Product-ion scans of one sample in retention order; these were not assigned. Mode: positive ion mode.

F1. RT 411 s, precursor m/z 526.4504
strong (>30%): 327.200 509.403
medium (5-30%): 127.030 133.087 175.106 177.110 184.216 221.140 239.149 266.214 270.886 283.178 322.378 328.200 329.204 354.807 359.127 447.824 467.399 479.856 507.282 510.409

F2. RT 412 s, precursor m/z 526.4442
strong (>30%): 327.199 509.403
medium (5-30%): 133.085 177.111 183.212 184.212 197.134 221.137 223.152 239.154 245.101 265.163 271.263 309.195 315.290 316.297 328.204 329.204 412.990 451.323 510.408 511.407

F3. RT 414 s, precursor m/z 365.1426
strong (>30%): 179.176 285.274 315.105 331.183 360.062 363.296

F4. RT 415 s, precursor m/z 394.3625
strong (>30%): 195.122 377.326 378.326
medium (5-30%): 89.063 107.070 133.085 157.097 177.110 183.209 196.126 245.148 252.903 303.102 311.249 337.103 379.339
weak (<5%): 95.085 107.963 151.093 180.992 193.127 337.231

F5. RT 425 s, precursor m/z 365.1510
strong (>30%): 156.077 165.093 283.148 284.810

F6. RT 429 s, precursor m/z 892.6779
strong (>30%): 141.024 197.226 421.245 442.689 444.746 452.274 679.162 723.419 863.275 875.622 876.562 876.665

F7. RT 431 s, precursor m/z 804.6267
strong (>30%): 105.068 138.088 194.003 246.182 266.159 286.911 312.221 397.229 443.262 631.496 787.568 788.578 789.586
medium (5-30%): 109.098 317.729 455.319 457.736 568.297 591.364 800.540 801.035 802.707

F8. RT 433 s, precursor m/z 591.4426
strong (>30%): 411.361
medium (5-30%): 149.129 158.105 162.095 177.156 248.885 321.080 337.172 411.444 412.366 429.371 430.375
weak (<5%): 95.085 111.117 121.109 133.097 156.092 196.125 213.163 313.283 345.736 413.371

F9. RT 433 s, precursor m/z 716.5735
strong (>30%): 285.281 309.183 647.210 699.517 700.527
medium (5-30%): 89.057 113.060 133.085 135.103 191.095 212.867 222.150 253.143 321.190 328.269 353.079 353.243 411.347 580.816 611.601 633.256 676.385

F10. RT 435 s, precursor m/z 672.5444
strong (>30%): 124.083 133.085 459.267 655.500
medium (5-30%): 117.074 117.093 146.093 149.032 175.043 177.110 265.160 285.281 303.303 337.103 358.272 364.706 394.740 401.882 517.005 540.669 654.291 656.504

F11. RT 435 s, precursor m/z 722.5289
strong (>30%): 121.105 169.063 329.225 373.241 376.922 558.444 703.531 719.459 719.556 720.507

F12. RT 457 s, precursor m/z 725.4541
strong (>30%): 138.086 173.157 190.088 260.163 272.203 280.865 308.847 311.119 337.154 338.111 461.230 469.228 481.373 493.249 500.291 536.261 557.317 592.823 685.430 704.705 722.315 722.467

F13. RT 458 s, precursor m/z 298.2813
strong (>30%): 257.247
medium (5-30%): 124.121 131.107 137.130 139.149 159.164 181.102 181.150 182.899 209.196 215.200 233.899 239.236 240.241 251.905 258.250 258.882 263.128 266.084 275.257 276.258 296.298

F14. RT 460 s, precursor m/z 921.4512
strong (>30%): 321.930 453.948 545.948 565.964 677.976 789.988
medium (5-30%): 175.987 177.091 247.932 250.910 319.932 339.941 342.920 433.943 454.937 563.971 566.961 657.968 675.979 678.979 790.989 808.005

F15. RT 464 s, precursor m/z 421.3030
strong (>30%): 107.965 111.006 135.001 195.102 195.138 215.188 223.114 244.150 264.242 302.044 336.177 338.093 355.201 365.150 377.327 400.732 405.322 405.360 419.301

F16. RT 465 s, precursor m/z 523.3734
strong (>30%): 309.276 310.278 521.216 521.352
medium (5-30%): 224.116 246.120 247.144 285.253 311.291 314.281 334.775 342.921 439.153 441.130 481.312 495.849 499.357 507.341 509.393

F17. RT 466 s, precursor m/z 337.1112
strong (>30%): 115.964 189.002 245.176 254.008 299.218 321.212 322.282 335.177

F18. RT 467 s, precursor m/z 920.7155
strong (>30%): 247.934 339.944 433.939 453.951 454.935 565.964 677.978 789.986
medium (5-30%): 155.981 236.954 246.921 319.931 321.926 341.934 342.908 361.947 362.923 543.959 545.955 566.961 657.973 678.981

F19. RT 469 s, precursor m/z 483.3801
strong (>30%): 97.100 110.105 112.088 133.086 141.112 171.103 177.111 178.110 183.088 197.045 235.142 239.148 239.235 285.277 297.076 317.074 325.280 359.251 435.374 436.377 480.391 481.365

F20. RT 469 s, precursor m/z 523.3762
strong (>30%): 229.927 479.402 485.376 521.224 521.345
medium (5-30%): 126.131 283.173 311.167 351.277 374.087 477.347 484.108 486.369 503.399 508.425

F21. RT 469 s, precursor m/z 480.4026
strong (>30%): 107.087 133.084 155.107 157.124 162.080 189.114 205.103 206.868 209.122 227.128 239.151 239.237 265.190 269.876 292.216 396.837 405.237 411.779 435.370 436.362 441.385
medium (5-30%): 141.114

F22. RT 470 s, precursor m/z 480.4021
strong (>30%): 107.085 125.095 133.085 153.167 163.076 171.102 177.103 177.123 180.869 189.108 227.198 239.153 239.234 240.149 240.242 285.278 339.209 416.748 435.363 436.379 437.382 480.395

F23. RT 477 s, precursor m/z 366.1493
strong (>30%): 105.070 131.080 133.093 145.096 150.027 207.200 235.047 258.096 261.875 299.273 304.863 317.166

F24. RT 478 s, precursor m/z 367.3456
strong (>30%): 365.135
medium (5-30%): 95.085 115.058 123.113 125.137 131.087 141.965 146.110 157.097 159.116 180.020 182.085 205.193 227.180 241.199 285.136
weak (<5%): 184.880

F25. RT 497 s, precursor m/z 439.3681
strong (>30%): 95.089 105.072 110.105 123.117 133.097 135.084 137.132 149.093 183.074 191.148 192.144 227.144 257.936 283.835 297.236 303.217 306.076 346.805 382.112 437.867

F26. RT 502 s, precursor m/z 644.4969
strong (>30%): 117.089 173.153 175.133 233.173 621.420 636.815 637.814 638.466 638.804 639.463 642.488 642.825
medium (5-30%): 214.148 269.719 333.241 380.962 381.296 427.308 446.332 563.395 637.157 640.775

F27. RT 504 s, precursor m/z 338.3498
strong (>30%): 111.084 114.089 135.119 139.111 142.122 156.137 168.939 184.986 209.196 219.211 226.219 240.236 269.275 303.304 304.308 321.316

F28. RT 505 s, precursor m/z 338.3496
strong (>30%): 111.083 111.120 121.109 127.111 151.096 151.146 167.140 170.156 209.219 247.244 320.293 321.312 322.322

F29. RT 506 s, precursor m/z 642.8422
strong (>30%): 115.113 175.130 231.192 636.822 637.151 637.484 637.823 638.804
medium (5-30%): 112.086 173.154 233.182 234.179 286.864 408.261 426.316 444.356 510.885 601.422 617.461 622.595 639.147 640.629

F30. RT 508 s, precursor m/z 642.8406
strong (>30%): 117.088 173.151 637.152 637.819 638.473 638.807 639.478
medium (5-30%): 115.111 231.207 297.223 346.953 375.276 385.306 409.274 493.359 541.890 553.864 572.933 636.813 639.141 640.461 640.627

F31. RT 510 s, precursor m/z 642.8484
strong (>30%): 115.073 117.092 173.153 203.164 233.170 241.199 254.242 255.226 310.240 362.276 388.281 457.319 636.812 636.924 637.479 637.808 638.140 638.488 638.808 639.458 640.350 640.641

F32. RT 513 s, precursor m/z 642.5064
strong (>30%): 115.113 117.091 173.151 231.194 233.171 289.235 298.741 636.811 637.154 637.480 637.812 638.469 638.800 639.135 639.460 640.536 640.632
medium (5-30%): 311.302 392.276 463.355 583.393 640.426

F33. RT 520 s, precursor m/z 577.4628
strong (>30%): 173.154 233.172 568.933 569.438 571.411
medium (5-30%): 112.086 117.089 183.066 214.151 231.193 243.169 251.196 269.713 272.200 295.727 329.236 330.735 369.269 388.273 569.936 571.848 575.944

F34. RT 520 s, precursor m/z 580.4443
strong (>30%): 298.732 568.933 569.436 569.930 571.413 571.920 577.443 577.950 578.453
medium (5-30%): 111.117 115.116 151.144 173.157 232.979 269.719 272.702 281.198 338.152 339.238 348.288 503.350 535.306

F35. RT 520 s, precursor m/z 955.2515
strong (>30%): 115.114 117.092 173.154 175.130 231.195 249.208 289.237 504.363 946.705
medium (5-30%): 100.081 116.082 290.241 298.743 314.202 366.283 485.349 534.874 619.439 649.778 886.615 947.224 953.477

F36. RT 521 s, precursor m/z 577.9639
strong (>30%): 173.155 568.930 569.433 571.411
medium (5-30%): 115.110 231.196 233.178 269.718 272.190 298.741 299.755 329.261 330.238 337.106 369.253 371.109 424.348 569.934 570.432 571.473 571.917 572.911

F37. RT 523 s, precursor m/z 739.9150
strong (>30%): 115.111 116.116 135.098 173.154 175.130 214.154 231.192 233.172 269.726 365.130 414.819 423.323 543.385 581.399 629.959 703.348 734.220 735.194 735.879 737.211 738.135
medium (5-30%): 117.089

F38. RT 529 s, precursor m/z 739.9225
strong (>30%): 115.109 117.091 173.153 212.177 232.194 235.181 261.200 272.197 289.238 311.218 313.199 327.777 350.239 357.287 358.860 559.422 585.921 681.258 730.695 733.892 734.223 734.551

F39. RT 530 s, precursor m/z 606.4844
strong (>30%): 327.761 591.570 597.960 598.451 598.955 600.427 600.928 603.535 604.540
medium (5-30%): 115.113 117.089 253.039 257.170 268.877 269.709 291.224 336.767 337.111 337.169 356.806 385.243 586.460

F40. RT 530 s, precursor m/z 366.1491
strong (>30%): 97.106 105.031 123.113 151.101 179.093 217.038 231.897 243.096 321.002

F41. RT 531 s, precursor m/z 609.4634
strong (>30%): 423.361 597.953 606.467 606.971 607.470
medium (5-30%): 115.112 151.087 155.110 173.152 174.158 231.189 242.203 328.742 388.281 424.367 598.460 598.961 599.454 600.438 600.934 601.430 607.404

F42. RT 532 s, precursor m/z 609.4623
strong (>30%): 173.151 598.459 598.953 606.467 606.968 607.471
medium (5-30%): 115.111 233.174 251.189 270.220 289.235 330.237 386.305 388.789 413.382 423.356 445.362 470.284 579.064 597.956 598.232 601.436

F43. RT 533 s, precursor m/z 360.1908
strong (>30%): 163.075
medium (5-30%): 105.034 107.969 164.081 187.945 192.947

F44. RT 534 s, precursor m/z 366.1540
strong (>30%): 166.989 267.162 322.025

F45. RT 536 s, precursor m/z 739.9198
strong (>30%): 115.111 117.089 173.152 175.133 231.197 233.173 733.549 733.882 738.073
medium (5-30%): 115.077 174.152 337.101 337.187 347.280 359.960 386.297 730.565 734.223 735.870

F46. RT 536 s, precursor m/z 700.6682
strong (>30%): 309.277 310.282
medium (5-30%): 115.114 117.088 141.114 173.152 192.952 195.138 212.180 231.196 237.222 272.193 283.261 285.012 301.214 321.265 323.232 342.255 393.000 455.828 670.501 696.644

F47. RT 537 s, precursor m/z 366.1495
strong (>30%): 148.085 159.027 243.098 285.273 326.169

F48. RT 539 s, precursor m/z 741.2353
strong (>30%): 173.153 739.224 739.562
medium (5-30%): 101.098 115.075 115.113 117.089 233.175 254.186 291.219 361.743 419.972 514.045 534.755 705.147 733.529 733.892 734.894 735.529 736.548

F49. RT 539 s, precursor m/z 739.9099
strong (>30%): 115.111 117.091 159.143 173.152 174.156 231.197 233.176 292.216 309.229 327.755 429.297 487.325 512.275 539.408 693.664 733.885 733.966 734.667 735.203 735.545 735.857 737.504

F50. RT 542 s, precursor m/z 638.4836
strong (>30%): 173.154 635.488 635.990 636.494
medium (5-30%): 115.107 117.092 145.124 159.137 175.133 191.109 273.185 299.238 365.333 366.298 401.787 405.830 476.027 620.639 626.975 630.038 630.468 636.816

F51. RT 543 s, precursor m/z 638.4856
strong (>30%): 635.490 635.992 636.494
medium (5-30%): 115.112 117.089 173.151 174.154 175.132 231.197 233.176 626.977 627.484 627.980 629.453 635.580 636.816
weak (<5%): 214.148 234.179 269.719 271.007 301.219 628.470

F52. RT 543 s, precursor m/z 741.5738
strong (>30%): 739.225 739.562 739.894
medium (5-30%): 115.108 117.090 173.151 174.161 175.131 231.193 233.176 269.716 311.223 330.745 371.233 439.341 467.378 733.545 733.884 734.207 734.245 735.541 739.423

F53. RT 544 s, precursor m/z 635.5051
strong (>30%): 115.110 173.156 231.195 241.195 298.735 626.973 627.477 627.979 629.453 629.951 633.464
medium (5-30%): 117.091 175.132 214.966 233.173 301.215 321.247 327.763 415.321 443.844 629.739 633.176

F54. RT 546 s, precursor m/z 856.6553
strong (>30%): 108.086 115.072 115.114 117.092 137.104 157.119 175.132 185.135 204.154 233.175 389.244 438.274 447.301 505.336 525.860 563.373 621.410 737.510 795.543 850.627 853.585 854.995

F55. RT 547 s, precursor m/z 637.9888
strong (>30%): 627.471 635.486 635.989
medium (5-30%): 115.112 117.090 233.177 269.719 271.704 298.744 299.747 310.297 313.255 351.173 389.269 414.818 521.413 580.514 626.972 627.976 629.456 635.599 636.291

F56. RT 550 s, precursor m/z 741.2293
strong (>30%): 739.226 739.562
medium (5-30%): 115.112 117.091 173.153 174.139 174.157 175.129 185.137 203.160 231.196 233.175 234.177 291.218 357.295 445.309 473.372 487.320 501.719 708.731 733.889 734.228

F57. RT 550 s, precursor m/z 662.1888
strong (>30%): 173.155 231.195 233.174 272.197 327.762 656.161 656.492 656.832 658.484
medium (5-30%): 108.085 175.132 281.243 283.259 313.192 349.252 415.828 452.985 583.402 657.153 658.164 660.209 660.539

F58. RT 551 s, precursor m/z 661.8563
strong (>30%): 117.092 173.153 175.132 233.175 243.175 621.416 656.159 656.494 657.809 658.484 658.596 658.722 659.473
medium (5-30%): 115.111 176.137 269.716 328.259 356.779 363.272 364.403 656.836 657.514

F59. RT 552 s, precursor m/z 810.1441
strong (>30%): 115.111 117.091 118.096 180.127 203.162 235.132 265.060 289.240 348.273 446.277 485.364 537.438 559.356 584.440 744.181 806.262 806.637 807.157 807.585 807.785 808.107 808.617

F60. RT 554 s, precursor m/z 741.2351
strong (>30%): 739.226 739.561
medium (5-30%): 115.110 117.091 173.153 175.130 231.197 233.175 327.768 369.259 387.287 503.357 603.418 733.557 733.889 734.222 734.538 735.190 737.193 737.509 738.635 739.695

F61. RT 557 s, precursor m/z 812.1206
strong (>30%): 809.613 810.118
medium (5-30%): 173.110 173.155 231.199 233.170 233.191 276.150 313.206 369.789 488.343 610.486 744.170 748.064 764.191 767.834 801.610 804.043 808.096 808.604 809.113 810.522

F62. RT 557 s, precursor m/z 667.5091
strong (>30%): 663.827 664.158 664.508 665.011 665.144 665.508
medium (5-30%): 115.111 117.091 173.151 231.197 233.173 269.719 298.738 655.990 656.496 657.823 658.483 659.158 664.587 664.826 664.945 665.812

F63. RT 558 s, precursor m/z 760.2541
strong (>30%): 115.111 117.090 145.124 173.153 231.193 233.172 427.295 504.890 754.541 755.220 758.579 758.659
medium (5-30%): 151.081 159.142 175.130 298.740 305.833 312.215 369.915 478.012 727.184 755.576

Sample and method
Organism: Homo sapiens
Instrument: maXis
This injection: material: skin swab
Project: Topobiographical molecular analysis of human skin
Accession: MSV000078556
